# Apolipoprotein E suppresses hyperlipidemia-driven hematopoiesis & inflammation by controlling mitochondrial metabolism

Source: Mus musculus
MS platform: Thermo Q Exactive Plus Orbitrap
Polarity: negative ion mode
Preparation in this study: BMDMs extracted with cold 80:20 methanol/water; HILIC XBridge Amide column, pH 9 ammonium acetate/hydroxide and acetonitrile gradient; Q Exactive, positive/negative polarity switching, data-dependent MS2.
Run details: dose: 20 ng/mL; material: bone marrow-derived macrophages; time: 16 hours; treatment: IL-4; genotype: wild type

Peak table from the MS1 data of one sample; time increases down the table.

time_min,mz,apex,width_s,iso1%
0.06,61.988,5.9e6,5,-
0.12,209.949,7.8e6,7,11
0.12,146.966,3.9e6,21,-
0.12,61.018,2.5e6,10,-
0.15,134.895,1.8e7,26,-
0.15,61.988,8.1e6,12,-
0.15,136.892,6.0e6,10,-
0.15,135.895,1.9e6,26,2
0.18,88.041,1.5e6,9,-
0.27,141.017,1.2e7,21,-
0.30,61.988,5.4e6,12,-
0.32,60.017,3.8e6,14,-
0.32,61.018,2.5e6,16,-
0.35,88.041,1.4e6,16,-
0.44,65.015,1.9e6,9,-
0.50,61.988,4.5e6,29,-
0.56,60.017,3.9e6,15,2
0.56,89.025,3.0e6,10,-
0.56,88.041,1.5e6,17,-
0.67,65.015,1.9e6,14,-
0.76,65.015,1.7e6,10,-
0.78,89.025,3.0e6,7,-
0.78,61.018,2.5e6,17,-
0.93,89.025,2.9e6,7,-
0.96,61.988,3.2e6,9,-
1.02,61.988,3.6e6,16,-
1.02,88.041,1.5e6,14,-
1.10,60.017,3.5e6,7,-
1.16,60.017,3.9e6,47,-
1.16,61.988,2.9e6,24,-
1.16,88.041,1.5e6,10,-
1.19,89.025,3.0e6,9,-
1.30,65.015,2.1e6,21,-
1.33,88.041,1.6e6,7,-
1.36,89.025,3.0e6,36,-
1.45,61.988,2.5e6,12,-
1.45,65.015,1.9e6,12,-
1.48,60.017,3.7e6,5,2
1.48,128.036,1.3e6,52,-
1.51,65.015,1.9e6,5,-
